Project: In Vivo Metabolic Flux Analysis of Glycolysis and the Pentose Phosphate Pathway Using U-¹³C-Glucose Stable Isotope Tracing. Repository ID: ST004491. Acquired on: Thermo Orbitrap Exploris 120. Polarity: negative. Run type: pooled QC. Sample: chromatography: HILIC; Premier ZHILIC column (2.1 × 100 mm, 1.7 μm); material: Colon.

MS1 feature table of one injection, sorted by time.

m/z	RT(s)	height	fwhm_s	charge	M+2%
197.9063	92	3.8e5	1	1	89
73.0295	92	2.1e5	3	-	-
247.8923	92	1.6e6	2	-	-
197.9064	92	6.5e5	1	1	53
106.9185	92	5.3e5	2	-	-
171.8853	92	4.9e5	2	-	-
249.8920	92	4.2e5	1	-	-
161.9136	92	3.8e5	1	-	-
162.9399	92	2.2e5	4	-	-
247.8984	92	2.1e5	2	-	-
152.9114	93	1.5e6	1	-	-
202.0788	93	6.2e5	2	1	-
112.0517	93	4.8e5	5	-	-
203.0866	93	3.3e5	2	-	-
217.8782	93	2.5e5	2	-	-
216.8803	93	2.2e5	3	-	-
206.9745	93	8.5e5	3	1	-
222.9520	93	2.8e5	3	-	-
146.9660	93	1.6e6	5	-	-
204.0000	94	2.6e5	5	1	-
219.9776	94	2.3e5	5	-	-
254.0154	94	1.8e6	10	1	3
236.0048	94	9.5e5	10	-	-
134.0473	94	2.4e5	5	-	-
142.9986	95	1.2e6	14	1	2
99.0088	95	9.1e5	2	-	-
112.9879	95	3.3e5	2	-	-
226.9964	95	1.5e6	9	1	32
173.0092	95	1.4e6	9	-	-
290.9451	95	6.4e5	9	-	-
129.0194	95	5.9e5	9	1	-
111.0088	95	3.7e5	3	1	-
191.0197	95	2.7e5	3	-	-
85.0043	95	4.9e5	7	1	-
71.0139	96	3.8e5	9	1	-
112.9881	96	3.0e5	7	-	-
72.9931	96	1.1e6	4	1	-
100.0040	96	4.7e5	2	1	-
168.9894	97	2.8e5	8	-	-
99.0088	97	9.8e5	2	-	-
111.0088	97	3.1e5	6	-	-
112.0517	98	4.0e5	2	-	-
154.9474	99	2.9e5	9	-	-
236.9923	99	2.3e5	11	1	19
203.0231	99	5.4e5	39	-	-
226.0124	99	2.2e5	9	-	-
234.9758	100	7.1e5	73	-	-
172.9579	100	2.4e5	9	-	-
359.0147	100	2.3e5	11	-	-
87.0451	101	4.0e5	4	-	-
134.0473	101	2.6e5	7	-	-
208.9859	101	2.3e5	9	-	-
217.0031	101	1.7e6	44	-	-
163.0183	102	1.9e6	1	-	-
180.0336	102	6.0e5	2	1	5
236.9713	102	2.7e5	28	-	-
134.8947	102	2.9e5	1	-	-
85.0043	103	8.1e5	5	-	-
134.8947	103	4.7e5	2	-	-
305.0300	103	2.8e5	2	-	-
349.0258	104	1.5e6	2	1	9
247.9959	104	1.2e6	3	1	6
80.9652	104	1.0e6	2	-	-
546.9893	104	8.0e5	1	1	43
445.9593	104	7.8e5	2	-	-
419.9380	104	7.2e5	1	-	-
418.9403	104	5.5e5	2	-	-
364.9997	104	4.7e5	2	1	13
420.9360	104	4.1e5	2	-	-
112.0517	104	4.1e5	2	-	-
447.9547	104	3.5e5	2	-	-
79.9573	104	2.6e5	1	-	-
421.9347	104	2.5e5	2	-	-
291.8893	104	2.3e5	2	-	-
168.9894	104	2.9e5	4	-	-
152.0232	105	4.9e5	1	1	-
337.0337	105	2.7e5	2	1	-
71.0138	105	2.6e5	1	-	-
103.0037	105	2.3e5	3	-	-
85.0043	105	5.6e5	4	-	-
112.0517	105	4.5e5	4	-	-
168.9894	105	2.9e5	7	-	-
116.9286	106	9.8e5	13	-	-
152.0232	106	6.0e5	2	1	-
150.0184	106	2.1e5	4	-	-
250.9514	106	1.6e6	4	-	-
341.0154	106	6.2e5	2	1	9
309.0154	106	2.2e5	3	-	-
325.0416	107	1.7e6	2	1	-
236.0040	107	9.2e5	4	1	-
293.0379	107	2.7e5	3	1	16
116.9286	107	9.2e5	1	-	-
117.0558	108	6.6e5	3	1	-
71.0139	108	5.0e5	4	-	-
441.0889	108	2.9e5	2	1	-
85.0295	108	2.2e5	9	-	-
457.0629	108	2.1e5	2	1	-
89.0244	108	8.3e5	6	-	-
87.0087	108	3.4e5	1	-	-
425.0627	109	3.2e5	5	-	-
365.0504	109	2.3e5	5	-	-
283.0684	109	6.9e5	2	1	-
409.0851	109	6.4e5	5	1	16
141.0169	109	5.2e5	2	-	-
112.0516	109	4.2e5	2	-	-
73.0295	109	2.6e5	17	-	-
249.0075	109	2.4e5	2	1	-
349.0765	109	6.2e5	6	-	-
99.0088	109	4.7e5	6	1	-
633.1221	109	2.9e5	4	-	-
173.0091	110	7.0e5	3	-	-
142.9986	110	5.7e5	2	-	-
803.2351	110	5.0e5	2	1	8
203.0866	110	3.2e5	7	-	-
366.9986	110	2.8e5	3	-	-
825.2176	110	2.8e5	3	1	25
825.2041	110	2.6e5	3	1	27
145.0143	110	2.3e5	5	-	-
116.9286	110	1.1e6	11	-	-
135.0312	110	9.5e5	3	1	-
330.0692	110	9.2e5	3	1	-
268.0708	110	8.9e5	3	1	9
377.0714	110	6.3e5	4	1	-
617.1448	110	4.8e5	4	-	-
841.1894	110	4.3e5	3	1	19
863.1735	110	3.5e5	3	1	18
158.9391	110	2.9e5	7	-	-
437.0807	110	2.6e5	4	-	-
591.0740	110	2.2e5	3	-	-
368.0250	111	5.9e5	5	-	-
202.0788	111	5.1e5	9	-	-
645.1395	111	4.7e5	3	1	12
303.0502	111	2.9e5	3	1	35
847.1996	111	2.2e5	3	1	-
352.0510	111	1.2e6	4	1	-
325.0322	111	3.0e5	5	-	-
592.0717	111	2.9e5	3	1	-
134.0473	111	2.7e5	10	-	-
168.9993	111	2.4e5	6	1	18
393.0454	111	3.3e5	4	-	-
146.9660	111	2.7e5	3	-	-
112.0517	112	4.1e5	4	-	-
85.0043	112	5.1e5	2	-	-
158.9391	112	2.4e5	2	-	-
134.8947	113	2.8e5	5	-	-
165.0769	113	6.3e5	3	1	-
146.9660	115	9.1e5	6	-	-
134.0473	115	2.2e5	3	-	-
85.0295	115	2.1e5	1	-	-
359.0147	116	2.1e5	6	1	-
129.0194	117	2.7e5	20	1	-
134.0472	118	2.2e5	2	-	-
134.8947	118	4.8e5	5	-	-
112.0517	118	4.0e5	5	-	-
165.0750	118	7.1e5	2	1	-
246.0748	118	5.7e5	5	1	-
117.0558	118	4.5e5	3	1	-
249.0493	118	3.2e5	4	1	-
388.0865	118	2.3e5	5	-	-
411.1412	119	3.5e5	3	1	14
146.9660	119	6.8e5	1	-	-
85.0043	119	5.2e5	5	-	-
322.0610	119	3.7e5	4	1	-
351.1326	119	2.9e5	3	1	-
147.0452	119	1.2e6	3	1	-
306.0834	119	1.1e6	5	-	-
325.0889	119	2.3e5	3	1	-
249.0075	120	3.0e5	3	1	-
134.8947	120	4.9e5	5	-	-
85.0043	120	4.7e5	1	-	-
150.0421	120	3.4e5	2	-	-
158.9391	120	2.9e5	6	-	-
112.0517	120	4.0e5	3	-	-
134.0472	120	2.3e5	3	-	-
170.8333	121	2.9e5	8	-	-
146.9660	122	7.3e5	4	-	-
194.9059	122	3.7e5	10	-	-
168.8363	123	2.6e5	4	-	-
209.9490	123	2.4e5	6	1	-
170.8333	123	4.3e5	2	1	49
158.9391	123	2.6e5	4	-	-
89.0244	124	6.7e5	14	-	-
208.0649	124	2.4e5	4	1	-
117.0194	124	2.5e5	3	-	-
221.0304	124	2.4e5	3	1	-
283.0824	125	7.0e5	3	1	-
173.0092	125	6.8e5	13	-	-
172.9579	125	2.0e5	27	-	-
142.9986	125	1.2e6	2	-	-
129.0194	125	3.0e5	1	-	-
154.9474	125	2.9e5	24	-	-
215.0649	125	2.9e5	1	-	-
163.0611	125	2.6e5	1	-	-
179.0561	125	2.1e5	15	-	-
190.0509	125	2.3e5	2	1	-
89.0244	126	1.4e6	2	1	2
112.9879	126	2.5e5	5	-	-
337.2345	126	2.3e5	2	-	-
222.1347	126	4.4e5	3	1	-
273.0998	126	2.1e5	5	-	-
293.2083	126	7.4e5	2	1	-
71.0139	126	6.5e5	5	-	-
85.0043	126	6.0e5	7	-	-
85.0295	126	2.6e5	11	-	-
101.0244	126	2.5e5	9	-	-
283.1640	127	1.9e6	2	1	-
294.1559	127	1.4e6	2	1	-
212.0904	127	1.1e6	4	1	-
288.0766	127	6.6e5	5	1	-
202.0788	127	6.3e5	4	-	-
153.0305	127	5.3e5	1	-	-
296.1827	127	4.7e5	3	1	-
73.0295	127	4.5e5	5	-	-
304.1038	127	4.4e5	3	1	-
378.1205	127	4.0e5	3	-	-
398.2660	127	4.0e5	3	-	-
231.1350	127	3.7e5	4	1	-
343.1724	127	7.9e5	3	1	14
299.1379	127	5.1e5	2	1	8
112.0517	127	4.5e5	5	-	-
129.0194	127	3.6e5	1	-	-
203.0866	127	3.2e5	4	-	-
190.0357	127	3.2e5	2	1	-
359.1500	127	2.5e5	3	1	-
134.0472	127	2.3e5	7	-	-
449.1939	127	2.2e5	2	1	-
215.0649	127	3.8e5	3	1	-
307.0472	127	3.3e5	4	-	-
228.0644	127	2.4e5	4	-	-
272.0990	127	1.9e6	5	-	-
85.0043	127	6.3e5	2	-	-
335.1156	127	5.2e5	4	1	-
293.1758	127	3.5e5	6	1	-
179.0561	127	3.2e5	5	-	-
274.0966	127	3.0e5	5	-	-
112.9856	127	2.5e5	7	-	-
103.0401	128	1.1e6	1	-	-
142.9986	128	1.0e6	4	1	-
209.1547	128	6.4e5	6	1	-
112.0517	128	4.4e5	1	1	-
73.0295	128	4.1e5	6	-	-
253.1446	128	3.8e5	5	1	-
153.0306	128	1.4e6	2	1	3
183.0411	128	2.4e5	2	-	-
131.0908	128	1.0e6	1	-	-
354.1021	128	2.1e5	7	1	16
166.0179	129	2.3e5	1	-	-
223.0823	130	7.9e5	3	1	-
134.0472	130	2.1e5	7	-	-
163.0612	130	1.2e6	3	1	-
199.0379	130	3.6e5	3	1	35
173.0092	130	7.4e5	7	-	-
166.0180	130	5.1e5	3	1	6
155.0462	130	3.2e5	2	-	-
243.1602	130	2.4e5	5	-	-
262.9865	130	2.3e5	3	-	-
226.9964	131	7.4e5	12	-	-
189.0339	131	5.5e5	3	-	-
155.0463	131	3.9e5	2	1	-
217.0030	131	1.6e6	9	-	-
89.0244	131	8.8e5	3	-	-
228.9935	132	2.6e5	11	-	-
127.0401	132	2.8e5	3	1	-
283.0286	132	2.4e5	8	-	-
181.0507	132	2.2e5	3	-	-
173.0092	132	6.8e5	4	-	-
170.8333	132	5.2e5	9	-	-
172.8302	132	2.8e5	16	1	-
189.0670	132	2.7e5	4	1	-
144.8664	132	2.7e5	5	-	-
163.8403	132	2.5e5	5	-	-
146.9660	133	1.2e6	5	-	-
209.9491	133	4.7e5	7	-	-
165.8374	133	2.8e5	4	-	-
190.8593	133	2.1e5	5	-	-
132.0125	133	7.6e5	1	1	-
254.0154	133	4.0e5	11	-	-
386.0941	133	3.0e5	3	-	-
194.0493	133	2.6e5	3	-	-
236.0048	133	2.2e5	11	1	-
243.0180	133	6.6e5	3	1	5
134.8947	133	4.6e5	4	-	-
194.9059	133	3.1e5	4	-	-
115.0149	134	3.3e5	2	-	-
158.0207	134	3.1e5	2	-	-
132.0125	134	8.9e5	2	1	5
190.0180	134	6.6e5	2	-	-
112.0404	134	4.2e5	3	1	-
168.8363	134	3.5e5	9	-	-
109.0407	134	2.6e5	2	-	-
242.0783	134	1.5e6	3	1	-
345.0954	134	7.6e5	6	1	26
274.0242	134	4.4e5	4	-	-
372.1148	134	4.2e5	3	1	-
216.9901	134	2.3e5	4	-	-
134.8947	135	5.8e5	1	-	-
112.0517	135	4.2e5	2	-	-
85.0043	135	4.0e5	1	-	-
158.9391	135	2.8e5	8	-	-
112.0517	136	4.3e5	1	-	-
158.9391	136	3.1e5	1	-	-
250.9956	137	5.1e5	2	1	6
134.0472	137	2.1e5	1	-	-
134.8947	137	8.3e5	4	-	-
212.0904	137	3.1e5	4	1	-
272.0990	138	1.2e6	4	1	14
196.0285	138	3.1e5	1	-	-
343.1724	138	3.1e5	3	1	15
136.8920	138	2.6e5	2	-	-
416.1678	138	2.5e5	2	1	13
241.0385	138	2.1e5	3	1	-
288.0766	138	2.9e5	4	1	-
158.9391	138	3.4e5	5	-	-
196.0285	139	6.7e5	2	1	6
112.0517	140	4.2e5	3	-	-
94.9808	140	2.1e5	3	-	-
97.0043	140	4.8e5	2	-	-
114.0309	140	5.1e5	3	-	-
116.9286	140	1.0e6	12	-	-
111.0200	141	2.7e5	1	-	-
71.0139	141	6.3e5	3	1	-
217.0354	141	2.8e5	2	1	-
112.0517	142	4.0e5	2	-	-
85.0043	143	4.5e5	4	-	-
256.0594	144	4.0e5	4	1	35
112.0517	144	4.0e5	3	-	-
359.0147	144	2.5e5	11	-	-
119.9470	144	2.6e5	8	-	-
217.0031	145	1.3e6	16	-	-
146.9660	145	8.9e5	8	-	-
194.9059	145	4.0e5	11	-	-
141.0170	145	6.5e5	47	-	-
283.0286	145	2.5e5	9	-	-
170.8333	145	5.1e5	7	1	-
168.8363	145	3.1e5	7	-	-
85.0043	146	4.1e5	1	-	-
233.0780	147	2.3e5	3	1	-
296.0736	147	2.1e5	2	1	-
337.0405	147	3.6e5	3	1	-
176.9811	147	2.4e5	8	-	-
85.0295	147	1.1e6	2	1	-
99.0088	147	6.0e5	3	-	-
273.9423	147	2.3e5	4	-	-
112.0517	147	4.1e5	3	-	-
71.0139	147	3.1e5	4	-	-
405.0666	147	2.2e5	4	1	-
294.9935	148	4.8e5	5	1	-
101.0244	148	2.3e5	4	-	-
203.0231	148	9.3e5	27	-	-
235.9737	148	5.7e5	91	-	-
85.0043	148	4.6e5	2	-	-
79.9573	148	3.0e5	1	-	-
88.0404	148	2.6e5	49	-	-
222.0983	148	1.6e6	3	1	-
258.0750	148	1.2e6	3	1	32
285.0940	148	2.8e5	4	-	-
424.0961	148	2.2e5	3	1	16
130.0874	149	8.6e5	2	-	-
364.0875	149	3.0e5	3	1	-
106.9809	149	1.8e6	1	1	5
202.0263	149	8.0e5	32	1	11
148.0438	149	6.8e5	1	-	-
79.9573	150	8.3e5	3	-	-
153.0017	150	5.1e5	2	-	-
106.9809	150	1.8e6	2	1	5
80.9652	150	4.0e5	3	-	-
233.9928	150	3.5e5	3	1	11
342.9678	150	2.8e5	2	-	-
203.0866	150	2.7e5	5	-	-
134.0473	150	2.4e5	21	-	-
152.9994	150	2.1e5	3	-	-
326.9939	150	4.3e5	2	-	-
112.0517	150	4.3e5	2	-	-
272.1253	150	2.7e5	3	1	-
236.9799	151	8.5e5	3	1	-
146.9660	151	3.4e5	1	-	-
134.8947	151	1.0e6	6	-	-
302.0732	151	4.2e5	4	-	-
170.8332	151	3.3e5	2	-	-
148.0438	151	1.4e6	2	1	5
290.0555	151	9.1e5	5	1	15
158.9391	151	3.4e5	4	-	-
136.8917	151	3.2e5	6	-	-
230.0469	151	2.3e5	4	1	-
130.0874	152	6.4e5	4	-	-
136.8920	152	3.0e5	2	-	-
85.0043	153	4.0e5	3	-	-
217.0031	154	1.2e6	5	-	-
151.0612	154	5.4e5	4	1	-
170.8333	154	5.3e5	7	1	-
343.0371	154	4.5e5	17	-	-
379.0039	154	2.9e5	4	1	27
146.9660	155	7.5e5	1	-	-
194.9059	155	4.9e5	6	-	-
158.9391	155	3.6e5	3	-	-
168.8363	155	3.5e5	7	-	-
119.9470	155	2.1e5	4	-	-
136.8920	155	2.0e5	1	-	-
116.9286	156	1.1e6	8	-	-
172.8302	156	2.7e5	7	-	-
